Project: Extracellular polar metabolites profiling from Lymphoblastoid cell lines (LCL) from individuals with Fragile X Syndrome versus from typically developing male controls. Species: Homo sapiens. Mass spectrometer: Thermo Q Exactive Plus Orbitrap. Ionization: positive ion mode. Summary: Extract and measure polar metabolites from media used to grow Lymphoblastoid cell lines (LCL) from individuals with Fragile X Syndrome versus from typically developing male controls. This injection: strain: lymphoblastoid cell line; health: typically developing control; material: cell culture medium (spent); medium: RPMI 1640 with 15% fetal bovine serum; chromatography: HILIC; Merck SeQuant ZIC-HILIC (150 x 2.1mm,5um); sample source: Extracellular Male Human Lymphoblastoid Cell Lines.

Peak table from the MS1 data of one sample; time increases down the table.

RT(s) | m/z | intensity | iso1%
150 | 105.070 | 3.9e4 | -
152 | 510.169 | 4.0e5 | -
152 | 232.108 | 1.7e5 | -
152 | 516.216 | 1.5e5 | -
152 | 159.092 | 1.1e5 | -
152 | 515.169 | 1.1e5 | -
152 | 246.170 | 9.1e4 | -
152 | 396.152 | 7.2e4 | -
152 | 307.086 | 6.9e4 | -
152 | 185.128 | 5.9e4 | -
152 | 134.063 | 5.7e4 | -
152 | 188.128 | 4.8e4 | -
153 | 258.079 | 1.8e5 | -
153 | 274.201 | 1.4e5 | -
153 | 126.091 | 7.7e4 | -
153 | 240.180 | 7.3e4 | -
153 | 182.085 | 5.5e4 | -
153 | 257.128 | 4.1e4 | -
153 | 198.112 | 4.1e4 | -
155 | 217.104 | 7.9e4 | -
155 | 189.113 | 4.3e4 | -
155 | 279.116 | 4.0e4 | -
156 | 242.284 | 1.1e5 | -
156 | 238.045 | 6.5e4 | -
156 | 165.077 | 4.3e4 | -
156 | 155.093 | 3.6e4 | -
156 | 178.119 | 3.2e4 | -
156 | 186.124 | 3.2e4 | -
158 | 425.137 | 2.5e5 | -
158 | 115.095 | 7.1e4 | -
158 | 311.081 | 6.2e4 | -
159 | 178.086 | 1.8e5 | -
159 | 144.048 | 1.7e5 | -
159 | 76.040 | 1.1e5 | -
159 | 160.984 | 4.5e4 | -
159 | 163.133 | 4.2e4 | -
159 | 135.066 | 3.4e4 | -
159 | 146.081 | 3.3e4 | -
159 | 163.112 | 3.1e4 | -
159 | 174.131 | 3.1e4 | -
160 | 360.362 | 1.6e5 | 31
160 | 142.050 | 1.5e5 | -
160 | 124.043 | 6.3e4 | -
160 | 173.071 | 5.9e4 | -
160 | 173.128 | 4.3e4 | -
160 | 169.072 | 4.2e4 | -
160 | 100.040 | 4.0e4 | -
160 | 174.149 | 3.6e4 | -
160 | 180.113 | 3.4e4 | -
160 | 161.165 | 3.3e4 | -
162 | 127.039 | 4.1e5 | -
162 | 87.100 | 6.8e4 | -
162 | 114.055 | 6.4e4 | -
162 | 103.087 | 6.3e4 | -
162 | 117.960 | 5.2e4 | -
162 | 141.983 | 4.4e4 | -
162 | 79.022 | 3.3e4 | -
162 | 196.097 | 2.9e4 | -
163 | 152.082 | 2.0e5 | -
163 | 171.185 | 1.2e5 | -
163 | 113.090 | 4.6e4 | -
163 | 161.096 | 4.5e4 | -
163 | 426.140 | 4.3e4 | -
165 | 249.134 | 9.6e4 | -
165 | 420.331 | 3.9e4 | -
165 | 150.066 | 3.3e4 | -
165 | 184.889 | 3.3e4 | -
166 | 83.061 | 4.1e5 | -
166 | 107.967 | 8.9e4 | -
166 | 227.175 | 6.6e4 | -
166 | 127.098 | 4.6e4 | -
166 | 122.060 | 4.3e4 | -
166 | 182.092 | 3.4e4 | -
166 | 257.149 | 3.3e4 | -
166 | 113.112 | 3.1e4 | -
168 | 138.091 | 1.2e5 | -
168 | 146.060 | 5.5e4 | -
168 | 835.237 | 5.4e4 | -
168 | 133.076 | 3.7e4 | -
168 | 130.164 | 3.4e4 | -
168 | 186.008 | 3.4e4 | -
168 | 271.165 | 2.3e4 | -
169 | 138.066 | 2.7e5 | -
169 | 113.103 | 3.9e4 | -
171 | 168.077 | 4.0e4 | -
171 | 234.917 | 3.9e4 | -
172 | 219.058 | 4.0e4 | -
172 | 154.912 | 3.2e4 | -
172 | 121.040 | 3.0e4 | -
174 | 120.056 | 6.3e4 | -
174 | 680.479 | 2.8e4 | -
174 | 369.351 | 2.6e4 | -
175 | 156.042 | 3.2e4 | -
175 | 150.091 | 3.2e4 | -
176 | 151.096 | 4.1e5 | -
176 | 175.086 | 1.1e5 | -
176 | 178.097 | 3.4e4 | -
176 | 130.155 | 2.6e4 | -
176 | 174.149 | 2.4e4 | -
178 | 265.075 | 1.0e5 | -
